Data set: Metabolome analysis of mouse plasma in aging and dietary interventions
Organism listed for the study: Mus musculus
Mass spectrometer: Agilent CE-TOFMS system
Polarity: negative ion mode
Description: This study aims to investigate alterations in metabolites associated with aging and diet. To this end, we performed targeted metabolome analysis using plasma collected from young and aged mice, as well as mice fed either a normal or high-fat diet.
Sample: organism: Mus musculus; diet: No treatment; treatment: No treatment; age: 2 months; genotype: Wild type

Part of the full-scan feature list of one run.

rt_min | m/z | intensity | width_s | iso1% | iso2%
20.87 | 92.380 | 3.0e3 | 4 | - | -
20.89 | 194.989 | 2.2e3 | 23 | - | -
20.89 | 121.393 | 1.9e3 | 8 | - | -
20.89 | 682.021 | 1.6e3 | 50 | - | -
20.89 | 94.992 | 1.6e3 | 5 | - | -
20.90 | 60.229 | 6.0e3 | 7 | - | -
20.90 | 60.658 | 3.5e3 | 7 | - | -
20.90 | 120.843 | 2.8e3 | 6 | - | -
20.90 | 91.037 | 2.3e3 | 5 | - | -
20.90 | 77.023 | 1.6e3 | 15 | - | -
20.91 | 61.244 | 2.2e3 | 5 | - | -
20.91 | 118.927 | 1.7e3 | 9 | - | -
20.91 | 118.641 | 1.6e3 | 7 | - | -
20.93 | 62.031 | 2.5e3 | 4 | - | -
20.93 | 106.021 | 1.8e3 | 9 | - | -
20.93 | 118.983 | 1.7e3 | 6 | - | -
20.95 | 120.984 | 2.4e3 | 3 | - | -
20.95 | 61.847 | 1.4e3 | 10 | - | -
20.96 | 65.999 | 1.6e3 | 55 | - | -
20.97 | 121.136 | 2.8e3 | 7 | - | -
20.97 | 118.059 | 1.7e3 | 6 | - | -
20.97 | 121.958 | 1.4e3 | 12 | - | -
20.97 | 121.907 | 1.3e3 | 5 | - | -
20.97 | 73.030 | 1.3e3 | 74 | - | -
20.98 | 60.491 | 4.0e3 | 5 | - | -
20.98 | 123.991 | 1.8e3 | 14 | - | -
21.00 | 120.581 | 3.4e3 | 4 | - | -
21.00 | 58.514 | 2.3e3 | 7 | - | -
21.01 | 61.089 | 3.1e3 | 5 | - | -
21.02 | 58.793 | 4.3e3 | 5 | - | -
21.02 | 60.872 | 2.7e3 | 6 | - | -
21.02 | 92.503 | 2.0e3 | 5 | - | -
21.04 | 61.312 | 2.1e3 | 6 | - | -
21.06 | 60.184 | 6.7e3 | 17 | - | -
21.06 | 118.217 | 2.0e3 | 6 | - | -
21.06 | 61.600 | 1.7e3 | 3 | - | -
21.06 | 121.701 | 1.5e3 | 7 | - | -
21.08 | 121.830 | 1.4e3 | 14 | - | -
21.09 | 58.842 | 4.2e3 | 4 | - | -
21.09 | 75.980 | 2.5e3 | 186 | - | -
21.09 | 121.284 | 2.1e3 | 5 | - | -
21.09 | 118.933 | 1.7e3 | 5 | - | -
21.09 | 61.696 | 1.5e3 | 7 | - | -
21.09 | 121.753 | 1.4e3 | 9 | - | -
21.09 | 61.933 | 1.4e3 | 5 | - | -
21.11 | 60.310 | 5.3e3 | 6 | - | -
21.11 | 118.407 | 2.0e3 | 9 | - | -
21.11 | 61.664 | 1.6e3 | 4 | - | -
21.11 | 121.919 | 1.4e3 | 10 | - | -
21.12 | 61.353 | 1.9e3 | 4 | - | -
21.12 | 61.518 | 1.8e3 | 5 | - | -
21.14 | 60.963 | 2.6e3 | 12 | - | -
21.14 | 89.024 | 1.6e3 | 5 | - | -
21.15 | 61.135 | 2.6e3 | 7 | - | -
21.16 | 120.172 | 7.3e3 | 20 | - | -
21.16 | 121.643 | 1.5e3 | 4 | - | -
21.17 | 124.032 | 1.7e3 | 4 | - | -
21.18 | 120.779 | 2.7e3 | 4 | - | -
21.19 | 94.992 | 1.5e3 | 14 | - | -
21.20 | 60.899 | 2.5e3 | 5 | - | -
21.20 | 72.995 | 1.4e3 | 107 | - | -
21.21 | 92.218 | 4.3e3 | 7 | - | -
21.21 | 123.993 | 1.9e3 | 17 | - | -
21.21 | 118.381 | 1.8e3 | 4 | - | -
21.22 | 58.705 | 4.1e3 | 7 | - | -
21.24 | 144.995 | 1.8e3 | 7 | - | -
21.26 | 194.983 | 2.1e3 | 7 | - | -
21.27 | 121.188 | 2.4e3 | 5 | - | -
21.28 | 106.025 | 1.8e3 | 24 | - | -
21.28 | 92.688 | 1.3e3 | 6 | - | -
21.29 | 121.521 | 1.6e3 | 9 | - | -
21.30 | 60.563 | 3.8e3 | 5 | - | -
21.30 | 61.116 | 2.8e3 | 4 | - | -
21.30 | 120.855 | 2.6e3 | 5 | - | -
21.31 | 60.903 | 2.6e3 | 7 | - | -
21.32 | 60.147 | 7.2e3 | 6 | - | -
21.32 | 92.542 | 1.8e3 | 3 | - | -
21.34 | 60.500 | 3.8e3 | 5 | - | -
21.34 | 106.021 | 1.7e3 | 14 | - | -
21.34 | 118.983 | 1.6e3 | 4 | - | -
21.34 | 62.085 | 1.4e3 | 9 | - | -
21.34 | 89.027 | 1.4e3 | 14 | - | -
21.34 | 62.103 | 1.3e3 | 9 | - | -
21.35 | 120.881 | 2.4e3 | 7 | - | -
21.36 | 61.089 | 3.1e3 | 5 | - | -
21.37 | 121.906 | 1.3e3 | 9 | - | -
21.38 | 60.890 | 2.8e3 | 3 | - | -
21.39 | 120.907 | 2.5e3 | 7 | - | -
21.39 | 118.229 | 1.8e3 | 4 | - | -
21.41 | 120.587 | 3.4e3 | 5 | - | -
21.41 | 62.061 | 1.4e3 | 5 | - | -
21.42 | 92.385 | 2.9e3 | 5 | - | -
21.42 | 124.039 | 1.7e3 | 4 | - | -
21.44 | 60.247 | 5.8e3 | 5 | - | -
21.44 | 118.932 | 1.7e3 | 5 | - | -
21.44 | 61.737 | 1.5e3 | 3 | - | -
21.45 | 60.590 | 3.7e3 | 8 | - | -
21.45 | 60.649 | 3.3e3 | 3 | - | -
21.45 | 118.078 | 1.8e3 | 6 | - | -
21.47 | 60.500 | 4.0e3 | 5 | - | -
21.48 | 119.930 | 6.6e3 | 6 | - | -
21.48 | 58.651 | 3.9e3 | 7 | - | -
21.49 | 58.606 | 3.6e3 | 9 | - | -
21.49 | 144.995 | 1.9e3 | 31 | - | -
21.49 | 124.035 | 1.8e3 | 3 | - | -
21.49 | 61.591 | 1.6e3 | 7 | - | -
21.50 | 60.618 | 3.3e3 | 9 | - | -
21.51 | 59.886 | 8.3e3 | 7 | - | -
21.51 | 121.611 | 1.6e3 | 8 | - | -
21.53 | 61.117 | 2.7e3 | 9 | - | -
21.53 | 92.559 | 1.8e3 | 5 | - | -
21.54 | 58.767 | 4.2e3 | 8 | - | -
21.55 | 91.036 | 2.1e3 | 8 | - | -
21.55 | 118.767 | 1.5e3 | 4 | - | -
21.55 | 150.043 | 1.5e3 | 6 | - | -
21.55 | 117.927 | 1.4e3 | 8 | - | -
21.55 | 61.828 | 1.4e3 | 7 | - | -
21.56 | 60.373 | 4.8e3 | 6 | - | -
21.56 | 60.808 | 2.8e3 | 6 | - | -
21.57 | 121.278 | 2.1e3 | 6 | - | -
21.57 | 118.812 | 1.6e3 | 5 | - | -
21.59 | 122.041 | 2.4e3 | 7 | - | -
21.59 | 178.072 | 1.5e3 | 36 | - | -
21.61 | 58.900 | 4.0e3 | 7 | - | -
21.61 | 106.021 | 1.5e3 | 5 | - | -
21.63 | 92.313 | 3.4e3 | 4 | - | -
21.63 | 75.980 | 2.5e3 | 240 | - | -
21.63 | 118.059 | 1.9e3 | 5 | - | -
21.63 | 61.477 | 1.8e3 | 7 | - | -
21.64 | 60.166 | 6.9e3 | 13 | - | -
21.64 | 118.882 | 1.6e3 | 7 | - | -
21.65 | 60.220 | 6.3e3 | 7 | - | -
21.67 | 119.834 | 7.8e3 | 5 | - | -
21.67 | 60.202 | 6.4e3 | 9 | - | -
21.67 | 58.833 | 4.0e3 | 7 | - | -
21.67 | 61.190 | 2.3e3 | 7 | - | -
21.67 | 61.646 | 1.6e3 | 4 | - | -
21.68 | 92.162 | 5.8e3 | 8 | - | -
21.68 | 94.016 | 4.9e3 | 297 | - | -
21.68 | 60.554 | 3.6e3 | 5 | - | -
21.68 | 124.034 | 1.7e3 | 5 | - | -
21.68 | 682.030 | 1.5e3 | 6 | - | -
21.69 | 60.184 | 7.0e3 | 17 | - | -
21.70 | 60.649 | 3.6e3 | 7 | - | -
21.70 | 121.804 | 1.4e3 | 3 | - | -
21.71 | 120.651 | 3.2e3 | 6 | - | -
21.71 | 194.988 | 1.9e3 | 5 | - | -
21.71 | 62.085 | 1.3e3 | 5 | - | -
21.74 | 118.166 | 2.0e3 | 7 | - | -
21.74 | 118.375 | 1.9e3 | 5 | - | -
21.74 | 106.021 | 1.8e3 | 23 | - | -
21.74 | 123.993 | 1.8e3 | 17 | - | -
21.75 | 92.313 | 3.4e3 | 9 | - | -
21.76 | 58.918 | 4.1e3 | 7 | - | -
21.76 | 58.767 | 4.1e3 | 5 | - | -
21.76 | 118.438 | 1.8e3 | 3 | - | -
21.76 | 118.565 | 1.7e3 | 5 | - | -
21.77 | 60.184 | 6.5e3 | 5 | - | -
21.77 | 120.453 | 4.3e3 | 7 | - | -
21.77 | 58.740 | 4.2e3 | 6 | - | -
21.78 | 61.755 | 1.4e3 | 4 | - | -
21.79 | 194.983 | 2.1e3 | 5 | - | -
21.79 | 118.641 | 1.7e3 | 7 | - | -
21.80 | 120.172 | 7.1e3 | 12 | - | -
21.80 | 92.190 | 4.6e3 | 5 | - | -
21.80 | 120.843 | 2.7e3 | 9 | - | -
21.80 | 61.509 | 1.7e3 | 6 | - | -
21.80 | 61.719 | 1.5e3 | 5 | - | -
21.80 | 121.843 | 1.4e3 | 3 | - | -
21.81 | 120.868 | 2.5e3 | 4 | - | -
21.81 | 121.868 | 1.4e3 | 8 | - | -
21.83 | 58.941 | 4.4e3 | 10 | - | -
21.83 | 60.844 | 2.6e3 | 3 | - | -
21.84 | 60.609 | 3.5e3 | 5 | - | -
21.84 | 61.445 | 2.0e3 | 7 | - | -
21.84 | 150.047 | 1.5e3 | 31 | - | -
21.85 | 58.789 | 4.1e3 | 7 | - | -
21.86 | 58.807 | 4.3e3 | 14 | - | -
21.86 | 194.988 | 2.1e3 | 5 | - | -
21.87 | 144.990 | 2.0e3 | 4 | - | -
21.88 | 61.299 | 2.0e3 | 9 | - | -
21.88 | 61.646 | 1.6e3 | 10 | - | -
21.91 | 119.866 | 7.3e3 | 5 | - | -
21.91 | 120.984 | 2.4e3 | 5 | - | -
21.93 | 58.918 | 4.3e3 | 7 | - | -
21.93 | 121.598 | 1.7e3 | 6 | - | -
21.94 | 121.188 | 2.3e3 | 9 | - | -
21.95 | 118.071 | 1.8e3 | 5 | - | -
21.95 | 65.998 | 1.5e3 | 24 | - | -
21.95 | 117.921 | 1.3e3 | 12 | - | -
21.96 | 58.793 | 3.9e3 | 6 | - | -
21.97 | 118.400 | 1.7e3 | 5 | - | -
21.97 | 61.627 | 1.5e3 | 7 | - | -
21.97 | 94.991 | 1.5e3 | 6 | - | -
21.98 | 77.022 | 1.8e3 | 15 | - | -
21.99 | 120.172 | 7.0e3 | 12 | - | -
21.99 | 89.026 | 1.6e3 | 17 | - | -
21.99 | 121.804 | 1.4e3 | 5 | - | -
22.00 | 144.995 | 1.9e3 | 29 | - | -
22.02 | 118.147 | 1.9e3 | 8 | - | -
